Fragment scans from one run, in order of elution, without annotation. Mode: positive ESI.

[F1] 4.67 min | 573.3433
mz,intensity
85.095,2
89.054,2
121.062,2
133.082,5
165.087,2
166.088,2
177.112,4
188.101,1
199.124,1
221.140,1
232.129,1
243.151,2
291.233,1
499.285,1
562.350,1
562.854,1
570.331,3
570.671,3
570.861,3
571.004,3
571.357,3
573.344,100

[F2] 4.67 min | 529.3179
mz,intensity
85.097,1
89.054,5
102.063,1
121.061,2
124.078,2
133.084,6
144.074,1
155.097,2
165.088,2
177.110,4
183.174,1
199.121,2
221.138,3
247.207,2
265.166,1
291.231,1
455.759,1
526.308,3
526.816,2
526.977,1
527.337,2
529.318,100

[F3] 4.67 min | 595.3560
mz,intensity
85.097,1
89.054,3
102.064,1
121.063,1
133.083,8
134.087,1
155.096,1
165.090,2
166.087,2
177.112,5
210.116,1
221.138,3
247.201,1
291.229,2
311.207,1
584.362,1
584.871,1
592.349,3
592.412,2
592.881,6
593.379,6
595.356,100

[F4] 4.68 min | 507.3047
mz,intensity
85.096,2
89.055,4
102.062,1
121.060,3
133.083,5
146.090,1
155.097,2
165.090,2
177.110,4
188.102,2
199.125,3
221.136,1
291.230,1
429.319,13
430.318,2
433.235,1
504.292,4
504.358,2
504.799,3
505.312,1
505.359,1
507.304,100

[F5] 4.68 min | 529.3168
mz,intensity
85.096,2
87.040,1
89.055,2
121.060,1
124.077,1
133.083,5
155.096,1
165.090,1
166.091,2
177.108,3
183.174,1
188.099,1
221.138,1
291.228,1
451.230,1
526.310,2
526.643,5
526.812,2
526.975,6
527.311,4
527.651,2
529.317,100

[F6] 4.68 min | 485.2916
mz,intensity
85.097,1
89.056,4
121.062,4
127.145,1
133.082,3
155.093,2
165.092,1
166.086,1
177.112,4
188.101,1
199.123,1
209.113,1
221.137,2
239.150,2
247.206,1
291.231,2
407.341,2
451.229,1
482.284,4
482.789,3
483.286,2
485.291,100

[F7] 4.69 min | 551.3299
mz,intensity
85.095,2
89.055,5
102.063,2
124.076,1
133.083,4
146.091,1
155.097,2
177.110,5
188.101,2
199.122,2
221.138,2
247.204,1
333.214,2
473.344,6
474.347,1
540.841,1
548.319,2
548.386,3
548.829,3
549.358,5
549.659,1
551.330,100

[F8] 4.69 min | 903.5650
mz,intensity
899.604,3
900.616,1
901.503,1
901.596,1
903.563,100

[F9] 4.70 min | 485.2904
mz,intensity
85.097,2
87.041,1
89.055,2
102.063,2
124.076,1
133.082,6
155.102,1
165.091,2
177.110,3
188.100,1
221.138,2
232.125,1
248.200,1
291.229,1
407.334,4
465.327,1
482.287,4
482.785,5
482.955,1
483.294,3
483.374,1
485.291,100

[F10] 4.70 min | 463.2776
mz,intensity
80.049,1
85.097,1
87.041,1
89.053,3
111.070,1
121.059,2
133.078,4
146.092,1
165.090,1
175.092,1
177.111,4
209.119,2
221.142,1
283.176,1
291.234,1
435.148,2
452.313,1
460.273,3
460.336,2
460.767,3
461.268,3
463.278,100

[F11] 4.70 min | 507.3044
mz,intensity
85.097,2
89.054,4
102.061,2
121.063,2
124.078,1
133.081,4
144.075,1
149.058,6
165.088,2
166.090,2
177.112,3
188.098,2
221.139,2
227.204,2
232.146,1
429.316,9
430.321,2
504.292,4
504.822,3
505.315,3
505.367,2
507.304,100

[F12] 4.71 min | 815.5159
mz,intensity
177.108,1
811.559,2
812.478,1
812.557,1
813.373,1
813.503,1
815.512,100

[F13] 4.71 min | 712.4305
mz,intensity
87.038,1
133.083,3
144.071,1
168.101,1
177.110,5
188.100,2
221.138,3
232.129,1
261.222,2
265.164,2
267.173,2
305.248,2
364.199,1
676.880,1
679.438,1
701.939,1
709.416,2
709.480,2
709.949,10
710.450,9
710.568,2
712.430,100

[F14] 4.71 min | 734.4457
mz,intensity
87.039,1
89.057,2
121.064,1
124.079,1
133.082,4
144.074,2
166.085,2
168.106,1
209.123,2
221.138,4
243.148,1
287.148,1
305.251,3
379.150,2
423.224,1
695.353,1
706.434,1
731.434,3
731.471,3
731.959,11
732.462,8
734.440,100

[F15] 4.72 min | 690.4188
mz,intensity
89.055,3
121.062,2
133.083,8
175.090,2
177.111,5
221.137,2
243.153,3
262.224,3
305.241,3
337.106,5
379.147,4
390.306,2
395.181,6
396.190,3
505.353,2
570.670,2
629.359,2
687.411,5
687.935,8
688.434,12
688.738,2
690.416,100

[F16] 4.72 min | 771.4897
mz,intensity
133.082,1
451.233,1
685.387,1
767.532,1
768.469,1
768.534,1
769.365,3
769.468,1
771.487,100

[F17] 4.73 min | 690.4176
mz,intensity
89.055,2
133.084,4
177.109,3
188.103,3
199.122,2
210.118,2
261.224,2
265.167,4
305.246,3
337.104,3
379.152,10
380.153,2
391.208,2
395.181,9
396.179,3
529.310,2
687.417,2
687.941,10
688.436,14
688.531,2
688.729,3
690.416,100

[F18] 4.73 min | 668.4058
mz,intensity
89.055,3
133.084,7
155.100,2
177.108,3
184.072,19
185.074,2
199.131,2
221.141,4
234.102,2
305.244,4
319.225,8
320.228,2
337.096,3
657.408,3
664.338,3
665.336,12
665.393,3
665.444,3
665.926,12
666.329,3
666.431,33
668.402,100

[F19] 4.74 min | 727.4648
mz,intensity
144.072,1
177.113,1
199.093,1
222.141,1
273.700,1
305.246,1
336.891,1
337.098,1
365.141,1
429.258,1
435.223,1
541.360,1
574.333,1
641.350,1
649.438,1
650.442,1
724.440,1
724.497,1
724.956,1
725.424,1
725.959,1
727.460,100

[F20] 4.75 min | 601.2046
mz,intensity
133.081,1
144.076,1
164.077,1
165.090,1
166.092,1
177.109,1
233.080,3
234.082,1
265.158,1
363.244,1
365.133,1
381.094,8
382.095,1
479.172,2
517.363,1
518.376,1
591.355,1
597.395,2
598.388,2
599.348,1
599.400,1
601.205,100

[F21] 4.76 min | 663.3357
mz,intensity
133.083,8
177.110,4
184.070,2
247.207,2
289.163,2
291.232,2
309.138,2
363.258,2
365.138,4
475.813,2
535.304,3
543.380,3
583.444,6
584.441,2
584.473,2
645.358,2
657.424,2
660.385,3
661.278,2
661.395,16
661.450,33
663.337,100

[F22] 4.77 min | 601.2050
mz,intensity
89.054,1
121.062,1
133.083,1
177.111,1
233.079,4
261.111,1
305.251,1
365.132,1
381.096,4
382.094,1
479.171,4
480.172,1
597.378,1
598.392,1
599.360,1
601.205,100

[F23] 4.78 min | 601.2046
mz,intensity
85.095,1
89.055,2
133.080,1
141.158,1
144.069,1
221.140,1
232.136,1
233.080,3
234.079,2
243.098,1
265.162,1
365.137,2
381.093,7
382.099,3
479.169,3
480.172,1
558.742,1
591.380,1
598.374,1
598.479,1
599.360,1
601.203,100

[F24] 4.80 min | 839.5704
mz,intensity
291.240,1
493.242,1
498.259,1
592.349,1
811.347,1
835.619,2
836.487,1
836.626,1
837.454,1
837.499,1
837.548,3
839.569,100

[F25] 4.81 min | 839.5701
mz,intensity
818.588,1
835.487,1
835.622,2
836.604,1
837.510,1
837.552,1
839.568,100

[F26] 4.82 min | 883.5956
mz,intensity
862.609,1
879.507,1
879.646,4
883.595,100

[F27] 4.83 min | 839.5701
mz,intensity
835.621,1
836.616,1
837.547,3
839.569,100

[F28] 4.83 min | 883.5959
mz,intensity
133.085,1
879.629,2
880.638,1
883.595,100

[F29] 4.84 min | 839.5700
mz,intensity
835.622,2
836.626,1
837.553,3
839.569,100

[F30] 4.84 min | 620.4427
mz,intensity
287.944,2
289.945,2
393.972,2
413.977,2
455.984,3
475.992,3
477.991,4
540.006,11
558.014,5
617.427,6
618.429,2
620.442,100

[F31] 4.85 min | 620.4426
mz,intensity
393.969,2
415.968,2
475.994,2
477.989,3
540.009,9
558.018,2
617.423,5
618.422,2
620.442,100

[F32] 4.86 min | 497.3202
mz,intensity
89.055,4
99.112,1
113.128,1
117.086,1
133.082,5
144.076,1
155.098,2
166.091,1
177.110,4
188.099,1
199.121,1
221.140,1
243.150,1
298.165,1
333.181,1
395.222,1
486.335,1
486.831,1
494.308,3
494.823,2
495.325,1
497.320,100

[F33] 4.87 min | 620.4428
mz,intensity
413.976,2
475.991,2
477.991,3
540.007,6
558.016,2
617.428,2
620.443,100

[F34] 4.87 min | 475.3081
mz,intensity
85.095,2
89.056,2
111.066,1
117.089,2
133.081,3
134.087,1
142.088,1
155.095,1
177.111,5
199.125,1
219.003,2
221.140,1
254.144,1
373.215,1
384.234,1
449.161,1
472.162,1
472.299,2
472.801,3
473.301,1
473.331,1
475.307,100

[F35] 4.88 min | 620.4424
mz,intensity
540.006,3
620.442,100

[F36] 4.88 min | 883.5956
mz,intensity
879.631,2
880.648,1
881.650,1
883.596,100

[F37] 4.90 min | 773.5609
mz,intensity
89.055,37
99.113,6
113.129,8
117.089,8
131.067,5
133.083,65
141.161,6
161.116,14
175.097,7
177.111,52
183.209,9
221.139,17
227.237,6
265.164,17
271.261,15
309.188,9
315.289,21
353.217,10
591.353,10
592.361,7
770.504,6
773.563,100

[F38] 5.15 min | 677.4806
mz,intensity
124.077,1
133.085,1
221.162,1
256.971,1
322.311,1
337.105,9
349.197,1
365.135,18
366.138,3
383.244,1
419.224,1
436.311,1
503.332,1
513.237,1
581.446,1
665.051,1
673.447,2
674.453,6
675.339,1
675.455,3
675.923,1
677.480,100

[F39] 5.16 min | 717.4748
mz,intensity
89.053,7
102.065,4
117.087,3
133.083,11
144.071,3
146.089,3
166.086,4
177.108,4
199.087,2
210.117,6
369.796,2
496.372,2
613.336,3
705.136,3
714.130,4
714.384,3
714.446,3
715.130,3
715.444,6
715.504,4
715.845,6
717.475,100

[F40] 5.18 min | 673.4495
mz,intensity
80.049,5
89.055,22
102.063,10
124.077,11
131.068,3
133.082,21
144.075,5
146.092,10
155.096,6
166.091,6
168.104,7
177.111,17
188.103,5
199.125,3
210.114,5
221.139,7
309.174,3
337.102,3
670.370,3
671.438,5
671.822,4
673.449,100

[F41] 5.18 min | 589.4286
mz,intensity
133.082,1
139.062,1
168.104,2
281.261,1
296.180,2
299.192,1
317.168,1
331.183,1
333.246,1
337.103,4
409.356,3
410.353,2
411.361,2
413.373,1
537.404,1
570.308,1
586.054,1
586.248,2
586.400,26
587.282,1
587.407,9
589.431,100

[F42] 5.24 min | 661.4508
mz,intensity
125.099,4
133.083,7
145.044,3
164.095,3
188.102,3
221.119,6
337.106,19
338.110,6
351.208,3
364.257,4
447.267,5
449.320,3
464.263,3
523.858,3
559.595,3
658.420,7
658.912,6
659.109,3
659.243,4
659.404,6
659.469,12
661.445,100

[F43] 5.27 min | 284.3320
mz,intensity
89.056,2
121.086,2
129.085,2
149.133,1
159.132,1
177.104,1
181.204,2
189.125,1
194.987,1
196.182,2
210.131,2
225.219,5
237.222,2
243.233,10
244.233,5
249.177,1
265.096,2
267.156,1
279.906,2
282.281,1
282.305,1
284.329,100

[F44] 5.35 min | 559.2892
mz,intensity
83.077,3
89.056,6
115.071,8
123.115,3
145.103,2
174.123,3
175.126,3
207.133,3
221.137,2
249.139,4
254.144,3
256.203,3
261.143,3
313.268,3
397.310,3
439.332,4
440.323,3
556.402,7
557.006,2
557.360,5
557.425,4
559.291,100

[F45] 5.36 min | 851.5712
mz,intensity
89.055,5
133.083,6
155.094,2
171.112,2
177.110,4
210.118,2
221.141,3
283.261,2
365.132,2
427.315,2
511.338,3
559.287,2
827.030,2
847.432,3
847.556,4
847.913,3
848.536,38
849.036,39
849.286,4
849.538,24
850.010,9
851.568,100

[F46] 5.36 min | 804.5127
mz,intensity
87.038,1
89.056,2
133.081,2
177.111,1
188.103,1
265.157,1
283.261,4
365.129,1
487.307,1
559.294,2
694.704,1
793.511,2
794.033,1
800.523,1
800.595,2
801.461,1
801.520,1
802.036,10
802.449,1
802.540,10
802.589,6
804.512,100

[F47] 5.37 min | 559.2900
mz,intensity
89.056,2
115.071,2
117.087,2
133.085,2
166.132,1
195.146,1
207.134,1
221.109,2
221.138,2
228.046,1
267.159,1
275.144,1
294.841,2
321.241,2
480.328,1
526.816,1
552.071,1
556.386,2
556.407,2
557.367,1
557.413,2
559.290,100

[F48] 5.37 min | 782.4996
mz,intensity
89.057,1
133.083,2
161.115,1
166.086,3
175.133,1
177.113,2
221.140,2
243.155,1
283.261,4
337.103,2
365.141,1
481.247,1
533.544,1
550.977,1
709.876,1
771.520,2
772.029,1
778.460,1
779.533,3
780.021,6
780.524,13
782.500,100

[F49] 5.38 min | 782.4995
mz,intensity
89.056,2
97.099,1
133.082,2
159.097,1
177.110,1
221.132,2
283.262,1
309.196,1
337.106,1
355.064,1
365.143,1
749.503,1
753.002,1
778.528,1
778.812,1
779.488,2
779.552,6
780.028,9
780.363,1
780.420,2
780.529,10
782.500,100

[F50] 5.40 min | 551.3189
mz,intensity
89.051,2
211.075,2
223.060,2
252.121,2
337.104,3
351.228,2
392.209,2
393.682,2
402.795,2
449.246,4
452.262,2
467.653,2
473.328,2
477.248,4
478.250,3
483.209,2
506.314,2
528.978,2
549.304,13
549.362,6
549.628,2
551.320,100

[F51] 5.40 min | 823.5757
mz,intensity
87.040,2
89.055,2
177.111,2
228.073,1
232.131,2
525.277,2
730.563,2
738.476,8
738.980,5
739.472,4
739.982,2
740.469,2
771.497,2
811.482,2
819.502,5
819.549,6
819.599,3
820.489,3
821.225,2
821.507,2
821.571,2
823.574,100

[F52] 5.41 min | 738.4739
mz,intensity
89.056,2
133.079,2
168.108,1
177.113,2
232.125,1
344.747,1
355.067,1
379.044,1
421.232,2
423.213,1
427.363,1
557.456,1
694.960,1
705.462,1
735.402,2
735.522,61
735.997,6
736.362,1
736.403,2
736.524,33
736.871,1
738.475,100

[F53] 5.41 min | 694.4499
mz,intensity
89.055,2
117.088,1
124.077,1
133.084,2
155.099,1
177.107,1
188.101,1
210.114,1
221.138,1
232.125,1
265.166,1
313.304,1
582.356,1
683.455,1
683.953,1
691.369,2
691.493,8
691.973,3
692.370,2
692.476,6
692.873,2
694.447,100

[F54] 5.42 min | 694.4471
mz,intensity
89.054,1
133.082,1
144.073,1
155.098,1
166.088,2
177.111,2
210.119,1
221.137,1
337.101,1
683.454,1
684.471,1
691.368,6
691.496,18
691.969,7
692.370,2
692.489,11
692.878,1
694.447,100

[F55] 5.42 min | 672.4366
mz,intensity
89.053,3
133.083,4
166.086,1
177.112,3
188.099,1
199.121,1
221.137,2
232.128,1
243.149,1
283.265,2
284.268,1
313.307,1
377.216,1
589.427,1
653.476,1
661.447,1
661.941,1
669.956,6
670.359,1
670.456,4
670.851,1
672.435,100

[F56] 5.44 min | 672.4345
mz,intensity
89.055,1
133.083,2
144.072,1
166.089,1
175.093,1
177.109,2
188.101,1
210.114,1
221.137,1
283.262,1
357.341,1
589.432,2
590.433,1
661.440,1
661.937,1
669.515,1
669.955,9
670.361,1
670.458,6
672.434,100

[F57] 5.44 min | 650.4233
mz,intensity
89.054,2
133.082,3
177.111,3
188.102,1
199.127,1
221.134,1
337.105,10
338.107,2
527.392,2
528.403,1
639.430,1
639.936,1
647.341,71
647.413,3
647.470,22
647.942,6
648.344,28
648.468,15
650.421,100

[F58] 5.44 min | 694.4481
mz,intensity
127.111,1
144.074,1
163.072,2
166.087,2
171.138,1
177.110,2
188.100,1
210.117,1
276.161,1
337.107,2
571.418,3
661.942,2
690.356,1
691.368,61
691.497,100
691.964,6
692.371,27
692.499,44
692.589,2
692.830,3
694.449,66

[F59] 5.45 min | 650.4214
mz,intensity
89.053,1
133.082,1
144.075,1
166.087,1
177.110,1
188.099,1
276.154,1
337.105,11
338.110,2
527.394,1
567.449,1
639.431,2
639.936,1
647.341,65
647.471,41
647.944,7
648.344,26
648.472,18
650.421,100

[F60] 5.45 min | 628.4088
mz,intensity
89.055,2
117.088,1
133.082,2
144.073,1
146.091,1
166.091,1
177.111,2
199.125,1
221.137,1
276.153,1
377.214,1
545.403,10
546.401,3
547.410,1
617.413,1
617.926,1
625.431,1
625.490,1
625.930,4
626.435,3
626.511,1
628.409,100

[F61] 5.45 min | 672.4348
mz,intensity
85.094,2
87.038,2
89.053,2
166.087,2
177.108,4
188.103,2
221.142,2
337.238,2
344.257,2
589.428,29
590.433,9
628.407,2
628.918,2
639.933,3
669.455,3
669.505,2
669.543,2
669.950,7
670.318,4
670.450,8
670.823,2
672.433,100

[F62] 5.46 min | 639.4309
mz,intensity
89.056,35
133.083,85
134.087,21
177.110,25
178.114,24
188.105,41
210.117,27
221.134,19
254.144,41
269.285,24
278.221,19
306.205,20
377.221,19
441.319,18
467.820,19
606.395,27
606.890,22
623.359,23
636.394,86
636.899,100
637.402,40
637.440,37

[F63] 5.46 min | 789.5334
mz,intensity
193.140,1
310.286,2
337.103,3
370.807,1
411.222,1
457.373,1
471.331,2
507.268,1
628.911,1
629.404,2
669.410,2
737.525,2
768.609,2
785.486,2
785.525,4
786.538,3
786.598,2
787.507,4
787.530,4
787.632,2
787.941,2
789.536,100

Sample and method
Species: Homo sapiens
MS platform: maXis
Material: skin
Clinical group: healthy
Project: DrugMetabolism
Repository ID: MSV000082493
